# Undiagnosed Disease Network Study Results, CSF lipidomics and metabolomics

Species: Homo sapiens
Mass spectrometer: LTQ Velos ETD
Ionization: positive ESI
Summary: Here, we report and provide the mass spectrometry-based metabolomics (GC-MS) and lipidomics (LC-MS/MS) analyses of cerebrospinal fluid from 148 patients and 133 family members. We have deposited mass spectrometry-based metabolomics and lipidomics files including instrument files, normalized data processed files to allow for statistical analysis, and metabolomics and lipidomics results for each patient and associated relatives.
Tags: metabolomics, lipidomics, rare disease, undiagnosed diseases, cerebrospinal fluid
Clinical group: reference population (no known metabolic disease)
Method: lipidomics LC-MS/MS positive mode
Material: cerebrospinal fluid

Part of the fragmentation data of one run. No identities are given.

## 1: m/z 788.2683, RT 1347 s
184.0453 ... 16
205.1001 ... 1
207.0601 ... 8
221.0585 ... 1
222.9866 ... 3
237.0497 ... 100
267.0037 ... 2
280.9953 ... 1
295.1679 ... 2
311.0972 ... 14
341.0802 ... 2
355.0362 ... 7
371.0377 ... 11
385.1564 ... 6
429.0433 ... 5
445.0715 ... 7
459.1704 ... 7
503.0655 ... 2
519.0798 ... 3
533.2144 ... 5
607.1581 ... 5
681.2958 ... 2
756.3065 ... 2
769.6986 ... 1

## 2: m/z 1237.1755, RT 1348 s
461.9575 ... 1
477.0887 ... 1
624.1331 ... 1
745.2417 ... 1
893.4930 ... 2
924.8943 ... 2
939.0128 ... 4
952.1738 ... 1
953.1486 ... 2
967.1962 ... 5
1012.9012 ... 7
1024.9768 ... 1
1026.0948 ... 4
1027.0144 ... 17
1100.2742 ... 16
1101.1565 ... 54
1113.1903 ... 5
1114.2388 ... 12
1115.1029 ... 44
1116.0165 ... 2
1117.1381 ... 6
1120.7676 ... 2
1130.4731 ... 1
1131.1792 ... 7
1173.2241 ... 1
1188.4866 ... 22
1189.1750 ... 100
1203.0934 ... 50
1204.2710 ... 14
1205.1959 ... 46
1219.9146 ... 5
1221.0769 ... 88
1222.2275 ... 6
1222.9723 ... 1

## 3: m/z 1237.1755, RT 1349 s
461.8151 ... 2
803.7262 ... 1
892.0865 ... 2
923.9474 ... 2
965.2427 ... 2
966.1225 ... 2
1010.9878 ... 2
1011.9402 ... 5
1025.0205 ... 2
1026.0540 ... 15
1039.2128 ... 1
1099.2427 ... 9
1100.0393 ... 51
1113.2911 ... 9
1114.1677 ... 37
1116.1344 ... 6
1129.3281 ... 4
1130.2124 ... 8
1177.6605 ... 1
1188.0116 ... 100
1188.8546 ... 1
1189.5546 ... 1
1201.4432 ... 11
1202.1392 ... 46
1203.4457 ... 13
1204.1963 ... 43
1204.9451 ... 1
1219.0088 ... 6
1220.0745 ... 73
1220.9282 ... 1
1221.7457 ... 2

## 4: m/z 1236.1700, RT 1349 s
743.1362 ... 1
831.4919 ... 2
876.9329 ... 1
890.9265 ... 2
936.9175 ... 2
1010.9794 ... 6
1024.9492 ... 18
1099.0148 ... 62
1113.0139 ... 47
1115.0269 ... 4
1129.1326 ... 9
1130.1973 ... 1
1186.0275 ... 5
1187.0002 ... 100
1187.7946 ... 2
1200.4000 ... 11
1201.0586 ... 46
1202.8947 ... 61
1218.2740 ... 17
1219.1335 ... 58
1220.6338 ... 1

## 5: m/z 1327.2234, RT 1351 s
370.1128 ... 3
743.1027 ... 4
819.0012 ... 4
952.0339 ... 4
966.8743 ... 4
1013.0283 ... 5
1026.9218 ... 7
1087.2299 ... 3
1100.2114 ... 4
1101.0933 ... 29
1114.9194 ... 39
1131.0657 ... 11
1174.5177 ... 3
1175.1632 ... 8
1187.2196 ... 3
1188.0582 ... 12
1188.9994 ... 68
1199.1937 ... 3
1201.2607 ... 3
1202.3186 ... 3
1203.1991 ... 18
1204.4656 ... 8
1205.1086 ... 20
1209.0651 ... 3
1210.3102 ... 8
1220.1313 ... 10
1221.2036 ... 31
1243.1136 ... 3
1263.0612 ... 9
1269.9991 ... 6
1276.9865 ... 100
1278.8694 ... 5
1292.2185 ... 9
1293.0425 ... 45
1293.9443 ... 3
1310.7627 ... 12

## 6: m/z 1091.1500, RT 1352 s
653.5336 ... 4
881.8651 ... 5
967.6274 ... 7
969.2083 ... 5
970.1408 ... 9
972.2333 ... 5
1057.4596 ... 19
1058.1624 ... 83
1072.9548 ... 16
1074.0111 ... 100

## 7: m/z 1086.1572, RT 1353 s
697.1851 ... 2
736.6765 ... 1
835.5089 ... 2
864.6913 ... 2
892.3132 ... 5
907.3705 ... 1
956.4938 ... 2
965.0042 ... 3
965.8938 ... 21
973.3634 ... 1
980.1165 ... 1
998.8197 ... 5
1022.2125 ... 1
1026.8013 ... 2
1027.6836 ... 3
1029.6799 ... 4
1041.7081 ... 2
1050.5349 ... 2
1051.2213 ... 2
1052.8322 ... 4
1053.9968 ... 89
1054.6101 ... 5
1069.8915 ... 100
1070.4961 ... 9
1072.2893 ... 2

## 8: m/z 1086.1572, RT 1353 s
817.0826 ... 1
851.6166 ... 2
894.9846 ... 1
944.8817 ... 1
965.0911 ... 11
965.8875 ... 1
1023.9105 ... 1
1026.7214 ... 2
1028.8549 ... 1
1041.8906 ... 1
1053.0513 ... 100
1053.7394 ... 2
1066.9080 ... 1
1068.9786 ... 83
1069.7832 ... 9

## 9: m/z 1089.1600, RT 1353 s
220.9557 ... 4
269.0182 ... 3
505.9966 ... 3
536.8482 ... 3
611.9939 ... 5
759.1492 ... 4
799.5064 ... 2
855.7367 ... 7
858.3704 ... 2
894.1586 ... 2
968.0832 ... 15
969.4857 ... 1
970.3584 ... 8
982.1622 ... 2
998.7809 ... 2
1029.4718 ... 2
1031.4282 ... 4
1050.7656 ... 1
1052.1035 ... 5
1055.0366 ... 20
1056.0859 ... 100
1070.2566 ... 1
1071.0051 ... 5
1072.0056 ... 94
1073.1271 ... 3
1074.1027 ... 5
1075.1018 ... 4
1076.0107 ... 6

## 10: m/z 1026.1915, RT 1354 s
147.0656 ... 43
149.0448 ... 68
207.0320 ... 11
221.0843 ... 65
222.0852 ... 13
225.0429 ... 18
239.0951 ... 11
281.0511 ... 28
282.0513 ... 7
285.0092 ... 6
299.0626 ... 8
326.9655 ... 7
341.0173 ... 16
342.0165 ... 6
355.0713 ... 5
359.0287 ... 7
400.9850 ... 26
401.9851 ... 18
460.9514 ... 27
461.9527 ... 19
476.0050 ... 9
534.9696 ... 23
535.9711 ... 25
594.9373 ... 33
595.9374 ... 40
608.9911 ... 10
609.9885 ... 13
654.9034 ... 17
655.9037 ... 27
668.9579 ... 10
669.9571 ... 16
728.9229 ... 47
729.9227 ... 100
742.9762 ... 10
743.9761 ... 22
817.9939 ... 7

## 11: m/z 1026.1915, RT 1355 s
818.0583 ... 2
832.0198 ... 2
905.0147 ... 5
906.0417 ... 24
920.1356 ... 1
992.6381 ... 4
993.3752 ... 20
994.1251 ... 100
995.0786 ... 1
1009.3597 ... 4
1010.1281 ... 15

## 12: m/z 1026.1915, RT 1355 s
147.0655 ... 34
149.0447 ... 54
167.0552 ... 4
207.0323 ... 10
209.0109 ... 2
221.0842 ... 52
225.0429 ... 13
239.0948 ... 10
266.9987 ... 6
281.0510 ... 23
285.0096 ... 5
299.0615 ... 9
324.9858 ... 2
326.9657 ... 9
341.0176 ... 16
344.9765 ... 7
355.0704 ... 6
359.0285 ... 7
400.9845 ... 28
415.0365 ... 6
418.9946 ... 5
460.9514 ... 32
475.0031 ... 11
520.9140 ... 2
534.9697 ... 33
594.9365 ... 48
608.9892 ... 15
640.8496 ... 4
654.9037 ... 30
668.9560 ... 18
683.0120 ... 2
712.8884 ... 2
726.9413 ... 3
728.9225 ... 100
742.9744 ... 25
816.9954 ... 6

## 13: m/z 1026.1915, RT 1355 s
817.0665 ... 2
831.0167 ... 3
905.0703 ... 26
919.0984 ... 2
991.6848 ... 2
993.0799 ... 100
993.7494 ... 3
1009.0586 ... 16

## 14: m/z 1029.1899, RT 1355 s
147.0655 ... 56
149.0447 ... 94
151.0412 ... 12
207.0322 ... 13
221.0839 ... 71
222.0856 ... 18
223.0801 ... 12
225.0429 ... 13
281.0508 ... 25
282.0504 ... 13
341.0164 ... 13
400.9838 ... 19
401.9841 ... 17
402.9811 ... 15
460.9481 ... 15
461.9537 ... 22
462.9483 ... 24
463.9480 ... 12
534.9703 ... 14
535.9720 ... 23
536.9679 ... 24
537.9664 ... 17
594.9362 ... 17
595.9370 ... 28
596.9334 ... 37
597.9355 ... 31
611.9908 ... 13
656.9009 ... 20
657.9039 ... 27
671.9531 ... 15
728.9233 ... 15
729.9233 ... 34
730.9218 ... 65
731.9197 ... 100
744.9680 ... 16
745.9751 ... 28

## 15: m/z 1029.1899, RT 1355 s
820.0576 ... 1
833.2558 ... 1
834.0486 ... 2
906.0885 ... 2
907.1282 ... 7
908.0563 ... 21
922.2067 ... 1
995.1760 ... 23
996.1242 ... 100
1011.9501 ... 21

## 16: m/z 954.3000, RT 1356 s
149.0453 ... 1
163.0604 ... 5
207.0323 ... 1
207.0687 ... 4
208.0673 ... 1
223.0639 ... 4
225.0457 ... 1
237.0791 ... 100
238.0798 ... 25
239.0757 ... 18
281.0508 ... 2
311.0984 ... 5
312.0989 ... 2
313.0932 ... 2
355.0679 ... 1

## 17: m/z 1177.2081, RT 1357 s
543.4031 ... 1
744.9525 ... 2
805.0389 ... 1
830.9489 ... 3
833.1016 ... 2
878.9199 ... 4
893.0460 ... 1
950.9967 ... 2
951.8923 ... 2
952.9923 ... 12
965.0513 ... 2
966.2552 ... 4
966.9323 ... 17
1040.0295 ... 8
1041.0054 ... 34
1054.0973 ... 5
1055.0508 ... 19
1070.3208 ... 2
1071.1274 ... 6
1128.1921 ... 7
1128.9764 ... 56
1129.6213 ... 2
1141.7882 ... 7
1142.9899 ... 100
1143.9655 ... 4
1145.0049 ... 25
1150.7222 ... 1
1160.5093 ... 19
1161.2063 ... 39

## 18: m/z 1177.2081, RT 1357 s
535.9919 ... 1
743.2007 ... 1
818.0740 ... 1
831.1306 ... 2
877.2321 ... 2
878.0336 ... 3
892.0903 ... 2
950.9686 ... 2
952.0527 ... 7
965.0609 ... 2
966.1325 ... 7
1039.2125 ... 6
1040.0695 ... 40
1053.6217 ... 8
1054.2836 ... 17
1055.1262 ... 1
1070.0613 ... 3
1126.5240 ... 1
1128.0402 ... 59
1128.7609 ... 1
1140.5310 ... 1
1142.0138 ... 100
1142.8627 ... 3
1144.0552 ... 14
1148.9161 ... 1
1159.2723 ... 10
1160.1515 ... 39
1161.0839 ... 1

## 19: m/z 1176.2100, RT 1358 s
742.9987 ... 3
817.0089 ... 3
831.0469 ... 2
862.8019 ... 1
876.9938 ... 3
891.2104 ... 2
905.1644 ... 2
950.8806 ... 8
965.0079 ... 12
979.0791 ... 1
1039.0037 ... 43
1053.0764 ... 18
1069.0066 ... 3
1090.7279 ... 2
1127.0195 ... 57
1139.7908 ... 4
1141.0699 ... 100
1142.6781 ... 4
1143.3063 ... 12
1157.5006 ... 1
1159.0245 ... 51
1160.0498 ... 1

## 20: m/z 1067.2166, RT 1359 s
468.1525 ... 49
478.1619 ... 31
613.2740 ... 80
744.3165 ... 13
878.6423 ... 40
923.6614 ... 24
935.8942 ... 16
952.2618 ... 55
972.4356 ... 64
980.0759 ... 44
1010.3557 ... 80
1018.5753 ... 13
1034.3085 ... 31
1049.7939 ... 100
1051.3016 ... 14

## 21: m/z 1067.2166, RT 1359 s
341.8055 ... 8
356.0771 ... 24
714.5425 ... 8
768.3826 ... 15
776.7009 ... 15
783.7440 ... 29
785.7008 ... 28
797.7320 ... 22
808.0389 ... 23
821.5714 ... 8
891.0979 ... 20
904.4915 ... 10
951.2296 ... 15
953.7587 ... 16
979.1902 ... 23
982.5170 ... 54
1007.1315 ... 41
1009.6132 ... 100
1017.8936 ... 11
1031.5968 ... 42
1036.6888 ... 47
1048.6671 ... 35
1049.6436 ... 92

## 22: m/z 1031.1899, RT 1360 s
147.0652 ... 51
149.0445 ... 100
150.0438 ... 15
151.0417 ... 21
186.0309 ... 12
221.0845 ... 56
222.0848 ... 34
223.0802 ... 28
225.0418 ... 20
239.0959 ... 13
281.0489 ... 20
282.0517 ... 12
283.0462 ... 20
299.0597 ... 19
401.9795 ... 12
434.0231 ... 12
460.9520 ... 13
462.9512 ... 33
463.9523 ... 18
464.9384 ... 17
536.9714 ... 19
537.9684 ... 29
596.9315 ... 31
597.9325 ... 37
598.9322 ... 27
599.9360 ... 23
656.9081 ... 20
657.9079 ... 23
658.8992 ... 20
659.9050 ... 20
669.4813 ... 17
730.9254 ... 27
731.9226 ... 69
732.9212 ... 70
733.9155 ... 71
746.9784 ... 21

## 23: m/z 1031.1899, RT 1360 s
836.1503 ... 2
908.1744 ... 5
909.1496 ... 10
910.1043 ... 20
924.1534 ... 2
997.1354 ... 44
998.1401 ... 100
998.9373 ... 2
1012.6114 ... 3
1013.3510 ... 10
1014.2065 ... 17

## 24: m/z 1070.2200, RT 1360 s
275.0110 ... 16
529.9787 ... 29
563.0839 ... 14
807.7671 ... 23
824.4508 ... 46
871.0292 ... 48
880.5365 ... 84
882.3424 ... 100
896.8308 ... 40
908.4064 ... 70
913.7114 ... 19
915.6813 ... 42
934.5793 ... 11
942.5311 ... 12
950.3396 ... 21
952.6541 ... 52
962.6359 ... 59
966.2358 ... 27
982.9099 ... 35
985.2517 ... 26
995.9750 ... 41
1010.5918 ... 54
1011.8497 ... 17
1012.6955 ... 24
1014.8496 ... 27
1028.4606 ... 17
1030.6338 ... 74
1031.6877 ... 23
1032.5970 ... 54
1034.5270 ... 25
1040.5707 ... 12
1042.6630 ... 13
1051.6019 ... 27
1052.7650 ... 82
1054.0554 ... 36
1061.3790 ... 11

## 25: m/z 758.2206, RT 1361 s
147.0656 ... 25
149.0448 ... 39
167.0553 ... 3
207.0323 ... 13
209.0116 ... 2
221.0843 ... 45
223.0636 ... 3
225.0429 ... 17
239.0948 ... 8
266.9990 ... 7
281.0510 ... 100
285.0096 ... 7
295.1028 ... 3
299.0616 ... 40
324.9864 ... 2
326.9657 ... 13
341.0176 ... 70
344.9766 ... 10
355.0700 ... 39
359.0284 ... 30
400.9848 ... 5
415.0367 ... 48
429.0882 ... 15
460.9516 ... 2
475.0031 ... 6
503.1077 ... 4

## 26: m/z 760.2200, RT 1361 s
147.0656 ... 34
149.0448 ... 54
150.0438 ... 7
151.0414 ... 7
207.0322 ... 15
221.0842 ... 51
222.0848 ... 14
223.0794 ... 9
225.0430 ... 21
239.0948 ... 10
266.9987 ... 8
281.0511 ... 100
282.0515 ... 41
283.0484 ... 36
285.0096 ... 8
299.0616 ... 40
300.0618 ... 16
301.0592 ... 15
326.9650 ... 11
327.9655 ... 6
341.0175 ... 60
342.0180 ... 32
343.0154 ... 36
344.9764 ... 8
355.0699 ... 30
356.0703 ... 17
357.0676 ... 18
359.0285 ... 26
360.0287 ... 15
361.0258 ... 14
415.0365 ... 30
416.0368 ... 25
417.0348 ... 32
429.0877 ... 8
430.0887 ... 7
431.0866 ... 9

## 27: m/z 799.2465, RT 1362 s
95.9646 ... 4
99.1115 ... 3
107.0067 ... 3
114.8827 ... 4
126.9242 ... 3
184.0731 ... 100
204.0714 ... 4
221.8611 ... 4
293.9552 ... 3
310.9173 ... 3
314.9536 ... 4
485.7725 ... 3
548.2700 ... 4
597.4190 ... 4
637.3591 ... 3
651.2560 ... 4
690.6268 ... 4

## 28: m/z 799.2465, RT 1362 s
184.1421 ... 100
296.0139 ... 4
506.3022 ... 3
539.2524 ... 5
547.3224 ... 21
563.5112 ... 4
575.5414 ... 2
593.6753 ... 3
615.4964 ... 3
657.5789 ... 2
666.9181 ... 5
703.2121 ... 5
714.5658 ... 2
717.4199 ... 2
738.6661 ... 16
739.6700 ... 46
740.7430 ... 9
743.4506 ... 2
749.5659 ... 2
752.5052 ... 3
761.4542 ... 4
763.6063 ... 11
766.0555 ... 2
768.8462 ... 5
769.7437 ... 5
772.4104 ... 2
781.1634 ... 3
781.8185 ... 25
782.8435 ... 2
791.2003 ... 3

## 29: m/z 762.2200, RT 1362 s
147.0655 ... 51
149.0448 ... 75
149.0622 ... 15
150.0435 ... 14
151.0415 ... 25
207.0321 ... 19
221.0842 ... 61
222.0848 ... 28
223.0805 ... 30
225.0429 ... 28
226.0430 ... 13
227.0397 ... 13
281.0511 ... 100
282.0513 ... 70
283.0481 ... 85
284.0483 ... 30
299.0615 ... 36
300.0621 ... 29
301.0588 ... 34
328.9631 ... 16
341.0175 ... 51
342.0181 ... 52
343.0151 ... 76
344.0154 ... 35
355.0695 ... 20
356.0701 ... 24
357.0675 ... 37
358.0684 ... 17
359.0301 ... 21
360.0291 ... 19
361.0258 ... 31
415.0358 ... 17
416.0366 ... 24
417.0348 ... 47
418.0350 ... 29
419.0334 ... 13

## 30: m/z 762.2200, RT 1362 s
221.1023 ... 5
223.1186 ... 5
267.0225 ... 4
281.0820 ... 82
282.0717 ... 68
283.0416 ... 96
284.0499 ... 36
285.0281 ... 13
299.0601 ... 10
300.0634 ... 9
301.0699 ... 11
302.0327 ... 4
341.0244 ... 10
342.0663 ... 10
343.0386 ... 19
344.0414 ... 8
355.0789 ... 8
356.0873 ... 10
357.0765 ... 17
358.0851 ... 9
359.0636 ... 5
416.0781 ... 5
417.0558 ... 9
418.0583 ... 5
429.1084 ... 18
430.1126 ... 31
431.1102 ... 64
432.0720 ... 43
433.0768 ... 25
503.1393 ... 20
504.1783 ... 46
505.1515 ... 98
506.1288 ... 100
507.0966 ... 65
744.1718 ... 7
745.1997 ... 5

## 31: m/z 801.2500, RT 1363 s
184.0365 ... 100
185.1551 ... 13
295.1991 ... 3
325.1494 ... 1
548.9473 ... 10
563.3736 ... 5
627.1477 ... 4
703.3835 ... 1
716.2941 ... 3
773.8785 ... 1
782.8073 ... 5
783.6821 ... 19

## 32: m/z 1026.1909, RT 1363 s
120.9659 ... 6
147.0656 ... 32
149.0449 ... 51
207.0325 ... 9
221.0844 ... 52
225.0430 ... 11
239.0952 ... 9
266.9982 ... 4
281.0511 ... 22
285.0086 ... 4
299.0614 ... 9
326.9660 ... 8
341.0182 ... 16
344.9774 ... 6
355.0702 ... 6
359.0278 ... 7
374.2064 ... 7
375.2088 ... 3
400.9848 ... 28
415.0374 ... 5
418.9950 ... 6
460.9517 ... 30
475.0030 ... 9
534.9697 ... 34
594.9368 ... 49
608.9891 ... 15
646.4937 ... 4
652.5391 ... 6
654.9040 ... 30
668.9576 ... 15
673.5158 ... 6
674.5203 ... 19
675.5225 ... 3
728.9230 ... 100
742.9738 ... 25
816.9947 ... 7

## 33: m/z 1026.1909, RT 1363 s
374.2104 ... 2
744.4934 ... 2
771.4890 ... 4
772.4916 ... 11
773.5399 ... 2
817.0624 ... 3
831.0996 ... 4
905.0322 ... 34
919.1480 ... 3
991.6479 ... 2
992.5275 ... 13
993.1315 ... 100
994.0101 ... 2
1008.6823 ... 7
1009.3219 ... 16

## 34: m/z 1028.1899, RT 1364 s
147.0657 ... 37
149.0446 ... 67
150.0441 ... 7
151.0414 ... 6
207.0333 ... 11
221.0841 ... 54
222.0841 ... 7
225.0424 ... 14
239.0948 ... 9
281.0520 ... 20
299.0618 ... 9
326.9660 ... 8
341.0158 ... 12
400.9825 ... 19
402.9821 ... 11
460.9510 ... 18
461.9496 ... 13
462.9503 ... 16
474.9961 ... 6
534.9685 ... 17
535.9716 ... 11
536.9683 ... 20
594.9390 ... 15
595.9425 ... 16
596.9348 ... 37
609.0001 ... 7
610.9904 ... 8
655.9081 ... 11
656.9037 ... 27
670.9580 ... 9
728.9194 ... 21
729.9218 ... 29
730.9213 ... 100
743.9819 ... 8
744.9722 ... 20
818.9846 ... 8

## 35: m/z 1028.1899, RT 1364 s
819.0857 ... 2
833.0491 ... 3
905.0811 ... 1
906.4730 ... 5
907.1988 ... 18
921.0129 ... 3
995.0312 ... 100
995.7350 ... 3
1010.3423 ... 5
1011.2275 ... 17

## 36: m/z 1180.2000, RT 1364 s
453.1732 ... 1
462.9840 ... 1
534.9060 ... 1
746.9725 ... 1
793.3100 ... 1
819.8796 ... 1
832.8976 ... 2
835.1156 ... 2
867.0484 ... 1
880.9787 ... 3
895.0523 ... 4
908.8624 ... 1
953.0663 ... 3
954.0376 ... 2
954.9833 ... 9
966.9916 ... 3
968.0409 ... 2
969.0024 ... 8
970.0106 ... 2
1040.7244 ... 8
1041.9548 ... 14
1042.9932 ... 41
1057.0056 ... 16
1058.8663 ... 1
1071.6140 ... 1
1072.9364 ... 9
1120.4226 ... 2
1130.2045 ... 10
1131.0695 ... 47
1135.8257 ... 1
1143.6556 ... 4
1145.0708 ... 100
1145.9937 ... 4
1147.1362 ... 16
1162.2821 ... 1
1163.0953 ... 20

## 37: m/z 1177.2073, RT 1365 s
745.1680 ... 1
818.0444 ... 2
819.1788 ... 1
865.0849 ... 1
879.0696 ... 1
893.0059 ... 1
951.1616 ... 3
952.4468 ... 2
953.1808 ... 5
966.3873 ... 4
967.1703 ... 6
981.1263 ... 1
1039.8647 ... 4
1041.1516 ... 46
1042.0654 ... 1
1042.8995 ... 1
1053.5714 ... 1
1054.1776 ... 2
1055.1982 ... 17
1062.6865 ... 3
1071.1227 ... 4
1127.8167 ... 5
1129.2085 ... 35
1143.0713 ... 100
1143.8531 ... 2
1145.1394 ... 9
1145.7471 ... 1
1161.0170 ... 14

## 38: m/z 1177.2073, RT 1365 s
536.1226 ... 1
610.0125 ... 2
669.0731 ... 1
743.0870 ... 1
743.9984 ... 2
818.0257 ... 3
832.0135 ... 1
877.9722 ... 2
892.2206 ... 1
906.1891 ... 2
950.9434 ... 3
952.0895 ... 8
965.9381 ... 14
1039.1918 ... 6
1040.0378 ... 32
1040.7635 ... 3
1053.2585 ... 4
1054.1412 ... 16
1068.2025 ... 1
1069.6217 ... 2
1070.2646 ... 5
1119.1620 ... 1
1127.4983 ... 9
1128.1736 ... 34
1142.0448 ... 100
1142.8561 ... 9
1144.0385 ... 9
1160.0652 ... 15
1161.1217 ... 2

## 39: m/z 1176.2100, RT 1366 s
489.1224 ... 1
535.0239 ... 1
729.0921 ... 1
743.0591 ... 2
817.0143 ... 2
831.1843 ... 1
876.9941 ... 3
891.1967 ... 1
951.0410 ... 14
965.0852 ... 12
1000.0906 ... 1
1039.0109 ... 51
1046.7158 ... 1
1053.0957 ... 15
1068.3943 ... 2
1069.0428 ... 7
1127.0194 ... 51
1139.1901 ... 2
1141.0438 ... 100
1141.7427 ... 4
1143.1478 ... 11
1158.9824 ... 13

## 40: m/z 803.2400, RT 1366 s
184.0516 ... 20
185.1235 ... 18
185.9879 ... 11
282.2375 ... 7
295.1668 ... 5
397.1488 ... 10
400.9855 ... 29
414.3231 ... 5
461.0300 ... 19
491.4044 ... 28
509.2213 ... 6
510.8302 ... 4
515.2557 ... 15
549.3705 ... 28
550.5148 ... 7
639.6638 ... 5
661.6565 ... 28
662.6125 ... 9
670.5489 ... 5
679.6093 ... 25
714.9072 ... 35
716.0690 ... 27
718.6312 ... 14
737.8347 ... 4
739.7687 ... 9
759.6071 ... 100
760.6322 ... 61
762.7750 ... 5
765.6522 ... 4
767.3948 ... 6
773.6153 ... 7
774.3181 ... 4
784.5685 ... 10
785.4249 ... 10
787.0507 ... 10
788.2532 ... 8
